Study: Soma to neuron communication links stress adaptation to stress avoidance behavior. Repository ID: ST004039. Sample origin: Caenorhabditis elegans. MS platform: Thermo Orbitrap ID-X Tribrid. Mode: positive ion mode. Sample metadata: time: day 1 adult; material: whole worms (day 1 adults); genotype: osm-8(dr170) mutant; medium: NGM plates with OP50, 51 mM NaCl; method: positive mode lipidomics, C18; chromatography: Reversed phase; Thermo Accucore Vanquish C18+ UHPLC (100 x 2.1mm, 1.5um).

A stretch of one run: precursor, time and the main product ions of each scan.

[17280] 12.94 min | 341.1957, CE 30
mz, Relative intensity
51.034, 85
53.681, 83
56.093, 78
85.503, 76
97.482, 83
209.077, 100
241.785, 77
310.630, 82

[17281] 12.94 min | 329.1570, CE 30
mz, Relative intensity
60.226, 100
88.112, 77
132.998, 82

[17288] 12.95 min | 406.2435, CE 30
mz, Relative intensity
88.112, 100
203.875, 45
326.744, 38
341.266, 43

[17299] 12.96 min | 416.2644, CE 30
mz, Relative intensity
51.131, 22
51.365, 19
88.112, 100
102.127, 25
122.510, 21
125.731, 20
173.355, 21
310.371, 20

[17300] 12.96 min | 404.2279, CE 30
mz, Relative intensity
88.112, 100
97.065, 29
103.868, 23
170.922, 19

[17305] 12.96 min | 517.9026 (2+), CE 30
mz, Relative intensity
123.042, 27
123.117, 31
184.978, 17
250.264, 18
368.354, 71
369.358, 33
514.898, 20
517.900, 100
585.374, 48
851.627, 30

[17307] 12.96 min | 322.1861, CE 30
mz, Relative intensity
57.879, 86
67.515, 99
70.786, 74
124.737, 99
181.672, 100
218.989, 85
278.733, 85
283.040, 87

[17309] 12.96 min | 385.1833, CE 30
mz, Relative intensity
88.112, 100
97.065, 66
123.040, 52
321.187, 41

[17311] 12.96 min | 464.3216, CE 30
mz, Relative intensity
55.459, 43
61.401, 41
62.866, 44
70.144, 42
74.096, 100
88.112, 82
152.208, 44
284.031, 43

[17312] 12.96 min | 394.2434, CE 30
mz, Relative intensity
67.983, 87
88.112, 100
97.063, 99
143.087, 94

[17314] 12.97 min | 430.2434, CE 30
mz, Relative intensity
88.112, 100
109.034, 22
168.887, 27
296.139, 24
321.991, 21

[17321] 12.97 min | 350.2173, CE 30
mz, Relative intensity
83.843, 80
128.677, 79
205.639, 76
226.231, 100
293.036, 81
342.142, 87

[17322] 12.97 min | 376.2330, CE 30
mz, Relative intensity
59.060, 48
72.966, 36
88.112, 100
97.064, 48
101.059, 50
104.102, 40

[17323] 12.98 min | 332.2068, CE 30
mz, Relative intensity
52.473, 66
52.863, 60
67.470, 69
88.112, 100
146.675, 58
171.065, 59
237.270, 62

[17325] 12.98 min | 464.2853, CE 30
mz, Relative intensity
59.060, 44
74.096, 54
88.112, 100
198.763, 50
372.412, 42

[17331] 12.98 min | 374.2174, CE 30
mz, Relative intensity
59.011, 34
65.918, 29
74.097, 49
82.094, 33
88.112, 100
137.119, 27

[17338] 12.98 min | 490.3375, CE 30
mz, Relative intensity
59.060, 42
73.079, 34
77.951, 31
88.112, 100
124.983, 29

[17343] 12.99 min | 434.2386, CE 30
mz, Relative intensity
59.060, 38
74.096, 57
88.112, 100
104.934, 30
123.080, 40
187.843, 29
325.204, 35
358.695, 39

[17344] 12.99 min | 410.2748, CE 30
mz, Relative intensity
88.112, 96
102.851, 92
125.900, 100
126.029, 91
304.994, 98

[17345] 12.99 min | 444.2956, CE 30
mz, Relative intensity
59.060, 38
64.972, 33
88.112, 100
226.050, 34

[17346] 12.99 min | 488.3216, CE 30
mz, Relative intensity
59.060, 61
88.112, 100
106.901, 30
123.082, 30
416.408, 36

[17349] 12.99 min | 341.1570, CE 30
mz, Relative intensity
61.041, 100
116.944, 69
175.142, 76
341.161, 96

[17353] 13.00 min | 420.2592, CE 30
mz, Relative intensity
58.988, 74
59.060, 81
67.913, 80
73.036, 72
123.080, 74
130.884, 100

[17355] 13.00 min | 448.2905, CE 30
mz, Relative intensity
54.778, 14
59.060, 15
88.112, 100
139.041, 14
160.320, 13
198.630, 14

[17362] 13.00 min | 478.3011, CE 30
mz, Relative intensity
59.060, 20
88.112, 100
196.197, 10
336.259, 11

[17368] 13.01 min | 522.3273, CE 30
mz, Relative intensity
65.823, 87
88.112, 100
88.449, 92
120.821, 98
122.814, 96
125.343, 87
144.698, 86

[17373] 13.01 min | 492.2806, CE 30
mz, Relative intensity
59.060, 55
88.112, 73
102.128, 100
315.385, 38

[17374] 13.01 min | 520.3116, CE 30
mz, Relative intensity
82.900, 31
88.112, 51
147.818, 32
205.014, 26
246.210, 25
250.253, 100
269.119, 30
275.331, 30
333.237, 27

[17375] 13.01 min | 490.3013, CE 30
mz, Relative intensity
59.060, 45
88.112, 100
113.060, 39
139.074, 31
208.946, 28
426.440, 27

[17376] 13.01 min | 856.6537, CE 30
mz, Relative intensity
118.018, 2
184.052, 4
184.073, 100
798.602, 7

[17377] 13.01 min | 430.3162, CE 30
mz, Relative intensity
65.020, 31
79.089, 33
88.112, 100
102.128, 29
109.042, 37
159.091, 32
168.118, 29

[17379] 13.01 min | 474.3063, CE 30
mz, Relative intensity
58.939, 32
59.060, 49
88.112, 100
294.132, 43
395.236, 35

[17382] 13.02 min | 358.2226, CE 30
mz, Relative intensity
59.061, 44
88.112, 100
102.127, 52
153.091, 38
321.313, 42

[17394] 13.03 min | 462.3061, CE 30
mz, Relative intensity
88.112, 100
92.058, 38
99.044, 70
102.128, 43
104.892, 39
295.149, 44

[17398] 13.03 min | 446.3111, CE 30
mz, Relative intensity
57.608, 24
59.060, 31
88.112, 100
96.522, 24
102.127, 48
102.762, 27
194.661, 25
397.637, 30

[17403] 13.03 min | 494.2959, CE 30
mz, Relative intensity
59.060, 100
91.041, 50
111.916, 51
348.271, 57
355.820, 64

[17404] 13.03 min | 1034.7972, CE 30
mz, Relative intensity
287.254, 18
368.353, 47
523.476, 17
580.919, 17
628.011, 21
840.306, 20
963.684, 17
1034.802, 100

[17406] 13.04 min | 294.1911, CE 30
mz, Relative intensity
104.075, 100
143.905, 86
153.153, 98
160.809, 94

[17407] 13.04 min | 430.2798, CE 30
mz, Relative intensity
57.034, 41
88.112, 100
88.474, 37

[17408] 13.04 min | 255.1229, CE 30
mz, Relative intensity
62.424, 77
74.171, 69
97.253, 76
123.081, 100
195.138, 77
201.897, 82

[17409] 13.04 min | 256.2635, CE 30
mz, Relative intensity
65.562, 14
78.823, 14
84.845, 16
95.344, 13
186.895, 13
256.263, 100

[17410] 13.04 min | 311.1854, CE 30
mz, Relative intensity
52.064, 89
63.954, 94
102.933, 93
124.039, 100
208.226, 83
215.221, 87

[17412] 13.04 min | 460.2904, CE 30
mz, Relative intensity
59.060, 56
88.112, 58
159.065, 100
286.216, 43
383.316, 76

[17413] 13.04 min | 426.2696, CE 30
mz, Relative intensity
84.937, 72
88.112, 100
106.870, 66
205.013, 81
305.072, 89

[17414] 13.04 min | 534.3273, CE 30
mz, Relative intensity
68.852, 100
138.781, 69
151.856, 76
208.566, 70
353.607, 76
522.124, 89

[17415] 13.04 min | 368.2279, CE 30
mz, Relative intensity
66.582, 100
89.099, 99
99.376, 96
108.279, 99
112.658, 99
201.142, 100
258.401, 87

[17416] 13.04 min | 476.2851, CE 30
mz, Relative intensity
51.918, 65
59.060, 100
88.112, 100
123.081, 77
231.947, 77
245.249, 75
312.849, 69

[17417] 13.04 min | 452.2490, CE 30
mz, Relative intensity
50.831, 76
89.060, 100
219.945, 81
421.517, 87

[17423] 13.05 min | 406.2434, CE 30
mz, Relative intensity
83.804, 100
85.445, 82
85.790, 88
123.844, 78
257.030, 92

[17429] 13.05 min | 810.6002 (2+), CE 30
mz, Relative intensity
155.958, 3
184.073, 100
184.094, 2
198.325, 2
289.776, 3
626.520, 4
627.524, 5
751.515, 6
810.594, 12

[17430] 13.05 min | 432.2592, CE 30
mz, Relative intensity
88.112, 100
101.924, 27
304.836, 31
331.049, 25

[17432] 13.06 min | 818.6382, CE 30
mz, Relative intensity
131.516, 3
136.557, 3
184.073, 100
293.170, 3

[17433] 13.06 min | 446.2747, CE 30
mz, Relative intensity
73.923, 30
88.112, 100
97.596, 26
235.714, 26

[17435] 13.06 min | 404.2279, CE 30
mz, Relative intensity
57.918, 56
88.112, 100
116.919, 54
192.182, 52
360.767, 61

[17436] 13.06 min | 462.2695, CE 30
mz, Relative intensity
59.060, 74
88.112, 100
135.069, 72
207.905, 71
216.766, 79
335.096, 67

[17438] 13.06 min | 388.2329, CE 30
mz, Relative intensity
88.112, 100
93.699, 30
142.567, 30
166.373, 32
233.340, 30

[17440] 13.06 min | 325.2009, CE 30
mz, Relative intensity
79.094, 85
123.081, 89
141.090, 100
254.877, 87

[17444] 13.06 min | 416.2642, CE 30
mz, Relative intensity
70.006, 54
88.112, 100
123.081, 52
139.036, 46
151.879, 47
208.136, 50

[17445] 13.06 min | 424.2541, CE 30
mz, Relative intensity
68.588, 75
86.553, 80
89.060, 100
92.954, 79
139.766, 78
143.022, 75

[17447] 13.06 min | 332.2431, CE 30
mz, Relative intensity
57.528, 75
65.237, 73
83.556, 89
101.059, 100
180.521, 83
231.333, 87
302.612, 80

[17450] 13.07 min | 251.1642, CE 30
mz, Relative intensity
50.591, 90
67.751, 85
69.877, 93
70.327, 86
96.038, 76
246.609, 100

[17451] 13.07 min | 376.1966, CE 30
mz, Relative intensity
62.695, 73
74.750, 67
78.518, 63
88.112, 100
90.908, 61
96.228, 72
99.044, 78
146.204, 69
215.392, 63
252.617, 68

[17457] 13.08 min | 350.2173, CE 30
mz, Relative intensity
54.402, 90
54.666, 95
66.858, 100
68.046, 100
71.880, 84
109.293, 87
136.957, 97
219.496, 99
303.612, 100
